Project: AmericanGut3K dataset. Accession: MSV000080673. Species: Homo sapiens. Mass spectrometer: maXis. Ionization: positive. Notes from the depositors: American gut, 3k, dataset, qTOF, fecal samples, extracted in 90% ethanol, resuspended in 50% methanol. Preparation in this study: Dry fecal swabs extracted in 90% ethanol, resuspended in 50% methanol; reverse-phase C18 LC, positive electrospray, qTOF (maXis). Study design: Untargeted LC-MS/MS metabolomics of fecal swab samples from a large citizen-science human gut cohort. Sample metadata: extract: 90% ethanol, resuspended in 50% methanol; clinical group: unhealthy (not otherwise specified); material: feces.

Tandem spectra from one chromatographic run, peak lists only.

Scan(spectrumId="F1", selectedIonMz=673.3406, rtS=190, mz=[673.343, 671.348, 613.334, 477.218, 604.615, 571.223, 167.097, 190.017, 450.978, 133.083, 594.220, 253.112, 345.032, 606.633, 453.920, 671.052, 636.154, 590.501, 468.201, 671.128, 137.079, 145.095, 175.095, 363.940, 436.671, 634.282, 671.720, 279.070], int=[100, 41, 7, 4, 3, 3, 3, 3, 3, 3, 3, 3, 3, 3, 2, 2, 2, 2, 2, 2, 2, 2, 2, 2, 2, 2, 2, 2])

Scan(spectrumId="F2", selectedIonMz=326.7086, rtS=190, mz=[89.059, 133.083, 177.109, 182.081, 166.088, 144.075, 102.067, 155.096, 210.117, 164.076, 221.135, 265.164, 136.072, 124.073, 318.192, 199.123, 222.141, 146.062, 122.024, 188.076, 188.105, 126.084, 125.023, 253.073, 232.127, 285.163, 178.112, 281.896], int=[100, 46, 46, 37, 27, 24, 15, 15, 15, 11, 11, 10, 9, 9, 9, 8, 8, 8, 7, 7, 7, 6, 6, 6, 5, 5, 5, 5])

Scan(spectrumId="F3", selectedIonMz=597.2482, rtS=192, mz=[597.251, 122.072, 347.106, 123.076, 283.120, 281.101, 124.086, 139.095, 167.091, 253.110, 249.132, 126.093, 263.143, 301.148, 237.111, 311.334, 582.244, 301.099, 147.847, 581.228, 132.074, 217.092, 568.264, 577.228, 463.269, 484.240, 145.049, 293.970], int=[100, 30, 19, 11, 9, 8, 8, 8, 7, 7, 7, 6, 5, 5, 5, 4, 4, 4, 4, 4, 4, 4, 4, 4, 4, 4, 4, 4])

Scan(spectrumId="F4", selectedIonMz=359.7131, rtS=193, mz=[89.058, 166.089, 351.204, 133.084, 188.101, 177.111, 144.076, 210.115, 254.144, 251.080, 232.126, 337.169, 163.024, 233.070, 102.065, 189.043, 340.708, 132.076, 351.700, 217.103, 90.059, 339.183, 178.113, 205.096, 134.089, 111.040, 253.122, 196.088], int=[100, 61, 61, 45, 36, 35, 28, 26, 22, 13, 11, 9, 9, 8, 8, 8, 8, 7, 7, 7, 7, 7, 7, 7, 6, 6, 5, 5])

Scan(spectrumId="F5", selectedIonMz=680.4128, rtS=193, mz=[133.084, 89.059, 177.113, 680.412, 221.135, 265.164, 175.093, 309.192, 131.068, 397.242, 415.257, 87.041, 353.216, 635.380, 371.224, 663.345, 408.080, 178.116, 627.317, 134.090, 113.059, 677.244, 442.244, 459.292, 668.838, 114.012, 310.196, 338.042], int=[100, 70, 44, 43, 19, 12, 11, 11, 9, 8, 7, 6, 5, 4, 4, 4, 3, 3, 3, 3, 3, 3, 3, 3, 3, 2, 2, 2])

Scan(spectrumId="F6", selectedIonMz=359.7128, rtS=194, mz=[133.083, 89.058, 166.087, 188.103, 210.116, 144.077, 351.198, 177.109, 232.128, 189.103, 337.170, 254.142, 340.711, 221.142, 134.086, 233.067, 277.098, 155.098, 329.688, 337.671, 251.076, 175.092, 199.123, 351.700, 284.147, 209.767, 183.078, 163.034], int=[100, 96, 86, 74, 58, 54, 38, 27, 26, 19, 19, 16, 15, 14, 13, 13, 12, 11, 11, 11, 11, 10, 10, 10, 9, 8, 8, 8])

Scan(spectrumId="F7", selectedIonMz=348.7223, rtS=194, mz=[89.058, 133.085, 177.111, 144.074, 166.090, 155.101, 221.136, 124.081, 188.099, 80.054, 243.146, 168.107, 340.711, 102.066, 340.209, 87.043, 341.213, 193.073, 134.085, 166.876, 318.205, 164.074, 91.073, 195.121, 210.116, 318.181, 347.163, 222.139], int=[100, 70, 41, 29, 28, 21, 14, 12, 10, 9, 8, 8, 7, 6, 6, 6, 6, 5, 5, 5, 5, 5, 4, 4, 4, 4, 4, 4])

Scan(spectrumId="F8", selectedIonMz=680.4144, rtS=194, mz=[133.085, 89.059, 680.412, 177.109, 221.138, 309.191, 265.167, 87.043, 635.381, 397.245, 222.142, 353.220, 264.161, 485.292, 529.344, 591.381, 441.277, 351.204, 311.204, 547.342, 371.227, 612.271, 178.112, 310.181, 677.228, 175.094, 239.146, 310.102], int=[100, 92, 79, 53, 25, 19, 14, 12, 11, 9, 8, 8, 8, 7, 7, 7, 7, 7, 6, 6, 5, 5, 5, 5, 5, 5, 4, 4])

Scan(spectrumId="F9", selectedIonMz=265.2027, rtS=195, mz=[265.202, 244.179, 235.173, 207.161, 198.155, 112.110, 88.075, 257.200, 245.182, 183.115, 214.171, 161.135, 165.076, 205.164, 236.178, 122.072, 215.078, 126.087, 192.144, 242.120, 206.173, 144.139, 243.058, 225.069, 224.151, 148.034, 215.181], int=[100, 24, 19, 11, 7, 6, 5, 4, 4, 3, 3, 3, 3, 2, 2, 2, 2, 2, 2, 2, 2, 2, 2, 2, 2, 2, 2])

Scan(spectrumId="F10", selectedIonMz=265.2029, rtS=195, mz=[265.204, 235.175, 244.177, 207.160, 198.155, 88.074, 206.173, 169.078, 263.128, 112.112, 216.165, 256.202, 192.143, 253.203, 114.983, 177.960, 200.177, 215.175, 245.187, 125.091, 122.069, 161.048, 200.150, 232.159, 121.098, 96.078], int=[100, 59, 26, 25, 12, 11, 6, 5, 5, 5, 4, 3, 3, 3, 3, 3, 3, 3, 3, 3, 3, 3, 3, 3, 2, 2])

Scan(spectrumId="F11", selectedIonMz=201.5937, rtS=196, mz=[147.111, 180.088, 181.052, 151.037, 95.018, 165.131, 179.066, 177.021, 84.008, 199.997, 133.033, 178.056, 140.014, 154.123], int=[100, 65, 63, 59, 53, 51, 51, 49, 47, 45, 43, 43, 41, 37])

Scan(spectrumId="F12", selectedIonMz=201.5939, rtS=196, mz=[110.094, 127.985, 77.978, 183.144, 156.056, 181.075, 159.945, 177.028, 135.024, 178.153, 177.050, 178.051, 199.071, 129.043, 159.034, 165.057], int=[100, 52, 51, 48, 41, 41, 38, 36, 33, 33, 31, 28, 28, 27, 27, 27])

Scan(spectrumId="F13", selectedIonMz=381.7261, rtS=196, mz=[89.058, 133.084, 188.103, 373.211, 166.088, 144.075, 210.113, 177.110, 232.128, 254.137, 373.715, 359.197, 362.723, 134.090, 189.044, 221.135, 233.072, 124.080, 362.229, 283.176, 217.102, 199.123, 359.684, 237.039, 329.195, 351.193, 227.106], int=[100, 62, 59, 53, 46, 40, 36, 32, 17, 16, 15, 13, 13, 10, 10, 9, 9, 9, 7, 7, 7, 7, 7, 7, 6, 6, 5])

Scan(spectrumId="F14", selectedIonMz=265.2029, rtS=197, mz=[265.202, 244.178, 235.172, 207.156, 256.200, 114.911, 214.169, 244.133, 173.065, 188.144, 192.142, 215.177, 235.118, 85.022, 225.019, 227.179, 155.122, 212.090, 238.153, 245.190, 112.117, 103.044, 173.127, 175.137, 229.178, 201.121, 231.137, 88.075], int=[100, 50, 25, 8, 4, 3, 3, 3, 3, 3, 3, 3, 3, 2, 2, 2, 2, 2, 2, 2, 2, 2, 2, 2, 2, 2, 2, 2])

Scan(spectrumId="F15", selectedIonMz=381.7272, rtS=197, mz=[89.058, 133.084, 373.211, 188.103, 144.075, 177.110, 166.086, 210.115, 221.137, 254.141, 373.714, 362.226, 199.124, 232.134, 362.720, 276.149, 265.164, 175.085, 189.045, 262.123, 233.067, 345.719, 102.068, 374.205, 321.122, 124.081, 222.142, 340.242], int=[100, 73, 59, 52, 33, 26, 24, 18, 17, 15, 14, 13, 12, 11, 10, 10, 10, 8, 8, 8, 8, 8, 7, 7, 7, 7, 7, 7])

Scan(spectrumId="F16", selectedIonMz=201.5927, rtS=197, mz=[110.095, 193.088, 98.094, 197.015, 194.084, 121.029, 173.072, 181.967, 199.998, 181.081, 143.062, 96.079, 138.029, 140.013, 175.070, 186.075, 190.027, 149.026], int=[100, 66, 26, 22, 18, 17, 14, 14, 14, 14, 13, 13, 13, 13, 13, 13, 13, 12])

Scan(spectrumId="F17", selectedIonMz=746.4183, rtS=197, mz=[746.423, 402.183, 743.471], int=[100, 3, 3])

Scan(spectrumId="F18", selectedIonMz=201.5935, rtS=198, mz=[110.094, 193.089, 111.102, 98.095, 182.124, 178.055, 184.047, 135.026, 186.084, 192.987, 175.008, 125.039, 94.072, 163.070, 175.071, 117.042, 137.097], int=[100, 48, 40, 26, 19, 18, 18, 16, 16, 16, 15, 14, 14, 14, 13, 13, 13])

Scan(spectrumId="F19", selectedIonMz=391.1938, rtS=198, mz=[391.193, 133.084, 89.060, 188.099, 249.085, 276.158, 103.039, 189.043, 327.099, 97.101, 122.065, 375.656, 193.030, 207.037, 389.179, 345.156, 204.075, 110.071, 199.121, 262.066, 380.197, 222.057, 387.161, 280.103, 229.104, 328.143, 87.039, 142.087], int=[100, 16, 12, 12, 10, 9, 8, 8, 7, 7, 7, 7, 6, 6, 6, 6, 6, 6, 6, 6, 6, 6, 6, 5, 5, 5, 5, 5])

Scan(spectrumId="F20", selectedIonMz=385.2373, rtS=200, mz=[89.058, 133.085, 177.111, 102.067, 155.096, 124.078, 80.054, 221.137, 146.094, 134.087, 87.041, 199.124, 168.105, 144.077, 175.092, 111.075, 265.157, 90.063, 231.094, 164.104, 146.046, 117.089, 169.090, 115.084, 383.116, 159.104, 341.160, 117.055], int=[100, 93, 32, 24, 21, 20, 18, 13, 11, 10, 9, 9, 5, 5, 5, 4, 4, 3, 3, 3, 3, 3, 3, 3, 3, 2, 2, 2])

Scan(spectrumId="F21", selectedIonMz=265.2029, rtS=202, mz=[265.203, 244.180, 235.173, 207.162, 198.156, 206.171, 88.074, 205.165, 112.113, 215.177, 245.184, 196.863, 213.159, 228.180, 86.057, 144.105, 155.967, 140.109, 208.164, 135.115, 177.160, 220.047, 133.082, 254.188, 171.114, 176.140, 192.244], int=[100, 21, 17, 8, 6, 4, 2, 2, 2, 1, 1, 1, 1, 1, 1, 1, 1, 1, 1, 1, 1, 1, 1, 1, 1, 1, 1])

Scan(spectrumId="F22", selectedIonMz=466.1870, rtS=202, mz=[466.189, 299.132, 205.093, 122.069, 187.095, 317.120, 123.077, 206.110, 464.285, 300.140, 230.109, 124.080, 183.089, 227.077, 457.183, 101.022, 277.111, 163.082, 80.894, 198.073, 302.124, 139.099, 429.206, 257.144, 448.197, 259.148, 346.077, 108.041], int=[100, 59, 21, 19, 17, 17, 14, 13, 13, 12, 11, 10, 10, 10, 10, 10, 9, 9, 9, 9, 9, 9, 8, 8, 8, 7, 7, 7])

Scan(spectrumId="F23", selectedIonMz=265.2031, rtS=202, mz=[265.203, 244.179, 235.173, 207.162, 256.196, 198.157, 88.075, 214.168, 112.108, 206.174, 215.175, 256.173, 245.183, 192.135, 113.109, 77.892, 236.175, 95.086, 129.071, 256.115, 243.184, 257.201, 133.101, 178.119, 199.141, 124.123], int=[100, 24, 18, 5, 5, 3, 3, 3, 2, 2, 2, 2, 2, 1, 1, 1, 1, 1, 1, 1, 1, 1, 1, 1, 1, 1])

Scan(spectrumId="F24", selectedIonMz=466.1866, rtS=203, mz=[466.190, 299.124, 317.115, 205.102, 457.178, 300.145, 123.077, 148.074, 124.084, 163.087, 282.107, 318.115, 190.085, 229.093, 284.084, 227.080, 315.135, 214.119, 225.104, 122.074, 149.084, 329.106, 267.119, 364.143, 213.079, 309.121, 177.097, 285.118], int=[100, 18, 9, 9, 9, 9, 8, 8, 7, 7, 6, 6, 6, 6, 6, 6, 6, 5, 5, 5, 5, 5, 5, 5, 5, 5, 5, 4])

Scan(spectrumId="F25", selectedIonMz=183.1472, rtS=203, mz=[156.136, 183.150, 160.968, 141.958, 85.060, 158.055, 139.108, 156.096, 123.064, 165.069, 163.085, 154.930, 157.143], int=[100, 36, 11, 8, 6, 6, 5, 5, 5, 5, 4, 3, 3])

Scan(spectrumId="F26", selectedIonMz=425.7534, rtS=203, mz=[89.058, 133.084, 188.104, 177.111, 417.239, 210.117, 166.089, 221.135, 232.126, 144.077, 417.737, 406.248, 406.749, 199.127, 276.150, 239.146, 424.161, 233.069, 254.140, 265.167, 135.094, 243.151, 287.175, 87.044, 223.149, 266.164, 354.870, 414.759], int=[100, 81, 46, 45, 41, 36, 31, 31, 31, 31, 20, 13, 12, 11, 10, 10, 9, 9, 8, 8, 8, 8, 7, 6, 6, 6, 6, 6])

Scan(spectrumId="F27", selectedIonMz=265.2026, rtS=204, mz=[265.203, 244.179, 235.174, 88.075, 198.156, 207.163, 256.201, 215.174, 206.172, 214.170, 244.140, 245.184, 253.185, 81.067, 154.120, 126.093, 145.104, 207.123, 208.163, 246.022, 159.112, 100.075, 119.085, 185.135, 135.077, 235.148, 236.178, 215.143], int=[100, 26, 26, 8, 7, 6, 4, 3, 2, 2, 2, 2, 1, 1, 1, 1, 1, 1, 1, 1, 1, 1, 1, 1, 1, 1, 1, 1])

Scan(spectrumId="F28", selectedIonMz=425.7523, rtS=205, mz=[89.058, 188.101, 133.085, 417.241, 177.110, 166.088, 254.143, 424.161, 210.117, 417.745, 144.077, 406.249, 232.130, 251.078, 406.753, 151.062, 155.100, 199.121, 233.071, 195.089, 103.075, 395.231, 131.067, 305.161, 339.122, 265.161, 423.200, 221.146], int=[100, 60, 57, 55, 52, 50, 35, 32, 29, 27, 27, 22, 21, 19, 19, 15, 14, 14, 14, 13, 11, 11, 10, 10, 9, 9, 9, 9])

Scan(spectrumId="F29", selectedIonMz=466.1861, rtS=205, mz=[466.184, 299.133, 317.109, 300.137, 163.085, 464.294, 281.113, 253.110, 335.119, 298.131, 123.078, 139.098, 301.112, 122.072, 242.105, 177.110, 131.061, 208.061, 457.185, 439.185, 211.118, 290.117, 449.067, 462.652, 139.036, 227.082, 269.115, 283.112], int=[100, 29, 21, 16, 16, 11, 10, 9, 8, 8, 8, 8, 8, 7, 7, 6, 6, 6, 5, 5, 5, 5, 5, 5, 5, 5, 5, 5])

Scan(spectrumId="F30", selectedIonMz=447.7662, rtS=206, mz=[133.085, 89.058, 439.251, 166.090, 177.112, 232.128, 188.100, 144.075, 254.145, 210.115, 299.139, 439.748, 199.128, 221.137, 428.758, 276.152, 428.261, 426.919, 134.089, 131.072, 90.060, 417.235, 80.053, 375.029, 155.106, 395.719, 123.077, 441.266], int=[100, 90, 87, 57, 35, 32, 31, 27, 23, 22, 22, 21, 19, 18, 16, 12, 11, 10, 10, 10, 9, 9, 9, 9, 9, 9, 8, 8])

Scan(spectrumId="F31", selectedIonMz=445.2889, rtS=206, mz=[89.059, 133.084, 436.773, 439.250, 177.113, 221.135, 123.075, 443.234, 428.267, 144.079, 188.100, 199.124, 80.053, 166.090, 254.146, 155.102, 232.129, 443.733, 210.114, 122.070, 251.094, 124.079, 439.776, 243.147, 265.167, 259.107, 262.130, 384.239], int=[100, 93, 38, 29, 26, 23, 23, 23, 22, 21, 19, 19, 18, 16, 15, 13, 13, 11, 11, 10, 10, 10, 10, 10, 9, 8, 8, 8])

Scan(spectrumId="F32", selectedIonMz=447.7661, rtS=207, mz=[89.058, 439.250, 133.085, 188.102, 166.086, 232.128, 254.140, 221.136, 177.110, 436.777, 144.075, 439.753, 428.261, 210.117, 199.122, 440.255, 90.060, 428.767, 447.760, 124.083, 87.045, 131.066, 193.045, 265.167, 155.099, 123.078, 441.175, 117.089], int=[100, 81, 58, 56, 39, 32, 31, 27, 26, 26, 22, 22, 22, 21, 19, 15, 15, 14, 14, 14, 12, 11, 11, 11, 8, 8, 8, 8])

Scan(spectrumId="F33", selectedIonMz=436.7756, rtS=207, mz=[133.084, 89.058, 177.112, 221.139, 199.121, 155.097, 166.090, 243.145, 144.076, 188.098, 124.080, 428.266, 435.224, 146.091, 122.067, 134.087, 276.163, 102.065, 281.104, 103.033, 157.082, 331.186, 435.173, 87.041, 159.097, 178.113, 252.154, 76.913], int=[100, 87, 67, 37, 35, 33, 28, 21, 20, 19, 18, 17, 16, 14, 12, 11, 10, 9, 9, 9, 7, 7, 7, 7, 7, 6, 6, 6])

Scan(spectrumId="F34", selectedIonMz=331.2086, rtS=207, mz=[331.207, 191.079, 216.103, 329.193, 301.113, 255.117, 162.095, 212.097, 144.084, 188.070, 216.996, 136.075, 241.053, 199.121, 157.053, 162.074, 150.075, 173.072, 241.144, 243.109, 277.155, 154.065, 314.693, 147.086, 185.106, 149.125, 123.111, 145.085], int=[100, 7, 6, 6, 6, 5, 4, 4, 3, 3, 3, 2, 2, 2, 2, 2, 2, 2, 2, 2, 2, 2, 2, 2, 2, 2, 2, 2])

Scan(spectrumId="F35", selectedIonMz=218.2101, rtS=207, mz=[218.209, 200.198, 127.089, 182.073, 189.072, 174.181, 178.111, 87.043, 154.940, 125.990, 137.099, 174.162, 166.944, 88.076, 106.083, 194.983, 133.856], int=[100, 4, 4, 3, 3, 3, 3, 3, 3, 2, 2, 2, 2, 2, 2, 2, 2])

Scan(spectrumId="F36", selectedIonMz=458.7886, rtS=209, mz=[89.058, 133.084, 177.110, 221.139, 166.089, 457.234, 265.161, 199.123, 210.114, 144.075, 243.151, 299.135, 188.102, 124.078, 155.098, 450.275, 80.053, 87.042, 243.110, 254.139, 458.790, 111.070, 122.067, 175.094, 232.128, 239.149, 102.067, 195.125], int=[100, 84, 83, 55, 42, 29, 22, 21, 21, 21, 17, 16, 15, 13, 13, 11, 11, 10, 10, 10, 10, 9, 9, 9, 9, 8, 8, 8])

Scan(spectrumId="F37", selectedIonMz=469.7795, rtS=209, mz=[133.085, 461.268, 89.058, 177.109, 166.089, 210.117, 461.767, 188.102, 243.151, 276.156, 469.784, 254.145, 450.779, 450.278, 232.132, 265.164, 458.792, 283.171, 87.041, 221.137, 123.077, 131.071, 298.173, 122.066, 459.286, 462.266, 199.114, 299.122], int=[100, 80, 66, 61, 59, 52, 47, 39, 38, 30, 26, 23, 19, 19, 17, 16, 15, 14, 12, 12, 12, 11, 10, 10, 10, 10, 10, 9])

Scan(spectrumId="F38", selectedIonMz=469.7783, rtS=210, mz=[89.058, 133.083, 177.112, 188.100, 232.123, 461.265, 80.054, 166.091, 458.791, 210.119, 461.767, 254.136, 221.137, 450.780, 233.071, 195.096, 87.043, 134.088, 144.078, 467.148, 122.070, 155.098, 468.253, 417.242, 251.081, 204.088, 124.080, 369.197], int=[100, 71, 34, 29, 27, 27, 23, 22, 17, 17, 17, 15, 14, 11, 11, 10, 9, 9, 9, 9, 8, 8, 8, 8, 7, 7, 7, 7])

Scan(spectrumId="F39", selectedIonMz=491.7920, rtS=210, mz=[483.281, 133.084, 89.058, 177.111, 491.786, 232.129, 254.140, 134.087, 472.288, 483.785, 221.136, 188.097, 144.074, 484.279, 276.154, 490.242, 210.115, 480.801, 155.099, 481.312, 473.297, 480.777, 353.230, 178.118, 252.807, 489.567, 168.105, 254.074], int=[100, 99, 56, 52, 44, 39, 26, 24, 20, 20, 19, 19, 18, 16, 16, 12, 12, 12, 12, 11, 9, 9, 9, 9, 9, 9, 9, 9])

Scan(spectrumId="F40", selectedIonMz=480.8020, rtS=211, mz=[89.058, 133.086, 177.112, 221.138, 479.248, 155.098, 87.044, 188.102, 144.076, 166.087, 124.080, 210.116, 199.124, 243.150, 134.088, 265.165, 459.283, 178.111, 254.144, 315.128, 478.190, 402.181, 244.155, 384.174, 113.057, 315.116, 111.070, 316.103], int=[100, 61, 46, 24, 23, 22, 19, 18, 17, 14, 13, 12, 11, 11, 9, 9, 7, 7, 6, 6, 6, 5, 5, 5, 5, 5, 5, 5])

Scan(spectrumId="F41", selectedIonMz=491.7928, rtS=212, mz=[133.085, 483.276, 89.058, 177.111, 193.047, 188.100, 166.088, 483.782, 475.214, 480.803, 199.128, 254.138, 221.139, 276.155, 87.044, 481.304, 265.167, 102.064, 353.217, 80.056, 309.188, 414.172, 472.791, 210.116, 232.132, 452.172, 274.182, 178.120], int=[100, 89, 89, 71, 67, 50, 42, 37, 34, 30, 22, 22, 19, 19, 17, 17, 16, 15, 14, 13, 13, 13, 13, 12, 12, 12, 11, 11])

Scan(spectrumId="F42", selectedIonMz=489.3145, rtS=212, mz=[89.058, 193.048, 133.086, 483.284, 188.102, 472.789, 177.110, 480.803, 487.264, 221.139, 276.154, 232.131, 254.134, 481.315, 483.789, 144.076, 166.089, 472.292, 117.088, 327.202, 475.216, 219.128, 149.025, 208.136, 369.146, 178.109, 243.151, 123.079], int=[100, 91, 77, 69, 38, 35, 33, 32, 29, 28, 26, 22, 22, 22, 20, 19, 19, 17, 16, 13, 12, 12, 11, 11, 11, 10, 10, 10])

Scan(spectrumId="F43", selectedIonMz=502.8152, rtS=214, mz=[133.085, 89.058, 177.109, 221.142, 166.089, 243.153, 87.041, 199.122, 146.094, 144.077, 501.259, 188.103, 193.047, 178.114, 239.148, 502.815, 265.166, 122.073, 117.088, 494.295, 234.149, 123.077, 397.241, 309.186, 331.197, 97.861, 232.104, 124.083], int=[100, 98, 26, 19, 18, 17, 17, 16, 15, 14, 13, 11, 10, 9, 7, 7, 7, 6, 6, 5, 5, 5, 5, 4, 4, 4, 4, 4])

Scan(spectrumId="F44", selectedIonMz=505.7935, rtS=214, mz=[89.058, 133.084, 177.111, 210.115, 221.137, 232.134, 144.077, 166.087, 134.085, 176.099, 193.045, 188.103, 124.079, 283.178, 199.120, 155.101, 254.141, 122.062, 168.106, 504.286, 484.315, 301.108, 358.141, 143.947, 178.115, 250.139, 305.168, 489.192], int=[100, 74, 58, 34, 26, 22, 20, 19, 19, 17, 15, 15, 14, 13, 12, 12, 10, 10, 9, 9, 9, 8, 7, 7, 7, 7, 6, 6])

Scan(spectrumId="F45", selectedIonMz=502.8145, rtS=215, mz=[89.057, 133.084, 177.111, 221.137, 199.123, 134.090, 501.271, 232.129, 122.070, 155.099, 144.077, 265.167, 243.148, 102.066, 309.190, 188.102, 104.041, 210.113, 80.053, 131.068, 500.174, 107.069, 494.808, 168.107, 472.288, 87.043, 480.259, 124.081], int=[100, 98, 78, 51, 37, 26, 24, 22, 21, 21, 20, 18, 17, 17, 16, 16, 16, 14, 14, 13, 12, 11, 11, 11, 11, 11, 10, 10])

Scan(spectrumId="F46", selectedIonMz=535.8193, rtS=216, mz=[193.048, 133.085, 527.304, 519.243, 89.059, 535.818, 177.111, 232.129, 524.828, 525.331, 527.808, 254.141, 210.117, 149.023, 166.091, 221.138, 520.245, 533.847, 144.076, 276.159, 298.167, 188.101, 194.053, 528.307, 533.343, 243.154, 320.180, 516.313], int=[100, 73, 68, 53, 46, 45, 43, 28, 28, 26, 23, 21, 18, 18, 18, 17, 15, 14, 14, 14, 12, 12, 10, 9, 9, 8, 8, 7])

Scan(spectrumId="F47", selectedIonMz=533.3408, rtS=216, mz=[193.048, 133.085, 527.308, 524.828, 519.232, 89.057, 177.112, 527.812, 149.022, 516.307, 210.115, 530.208, 525.335, 530.704, 531.214, 194.051, 122.069, 533.339, 221.137, 131.071, 188.101, 199.121, 232.127, 325.128, 254.143, 298.170, 193.022, 299.139], int=[100, 82, 57, 39, 37, 36, 33, 32, 25, 23, 22, 21, 18, 18, 15, 14, 13, 13, 12, 12, 11, 11, 10, 10, 10, 9, 9, 9])

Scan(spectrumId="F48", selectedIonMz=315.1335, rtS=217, mz=[315.136, 255.113, 227.115, 287.139, 297.119, 269.128, 212.092, 210.091, 228.109, 182.096, 199.124, 184.100, 256.118, 253.132, 199.083, 134.059, 298.118, 153.036, 167.068, 227.083, 180.080, 239.079, 243.080, 288.146, 168.927, 254.120, 185.070, 197.100], int=[100, 71, 64, 45, 44, 36, 34, 27, 21, 20, 18, 18, 18, 16, 16, 14, 14, 14, 14, 13, 12, 12, 12, 12, 11, 11, 11, 11])

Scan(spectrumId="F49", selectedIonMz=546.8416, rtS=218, mz=[89.058, 133.084, 177.111, 545.283, 221.136, 188.101, 199.124, 538.333, 265.165, 243.148, 166.089, 144.072, 546.842, 210.117, 254.138, 232.125, 124.080, 175.096, 539.334, 178.116, 87.043, 155.097, 222.135, 90.063, 193.050, 412.294, 276.153, 117.092], int=[100, 93, 49, 37, 27, 25, 19, 18, 17, 15, 14, 13, 11, 8, 8, 8, 8, 7, 7, 7, 7, 6, 6, 6, 6, 6, 5, 5])

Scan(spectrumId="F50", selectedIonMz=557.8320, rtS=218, mz=[557.834, 133.084, 89.058, 549.318, 177.109, 549.819, 144.076, 546.845, 166.086, 188.102, 547.341, 555.862, 232.128, 210.114, 254.138, 555.363, 538.332, 199.123, 276.160, 309.188, 124.079, 555.203, 550.323, 551.305, 556.216, 295.691, 167.069, 219.122], int=[100, 92, 72, 63, 57, 53, 43, 39, 29, 29, 27, 23, 21, 20, 18, 16, 16, 15, 12, 12, 11, 11, 10, 10, 10, 9, 9, 8])

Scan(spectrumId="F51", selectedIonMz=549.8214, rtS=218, mz=[89.059, 133.084, 177.112, 221.135, 188.102, 166.088, 243.150, 144.075, 210.114, 232.130, 87.039, 124.080, 155.097, 265.162, 547.332, 254.143, 199.125, 371.234, 546.830, 504.289, 538.321, 117.089, 298.171, 193.045, 80.053, 538.829, 283.171, 309.185], int=[100, 97, 44, 26, 26, 20, 20, 20, 19, 19, 12, 12, 12, 10, 10, 10, 9, 8, 8, 8, 8, 8, 8, 7, 7, 6, 6, 6])
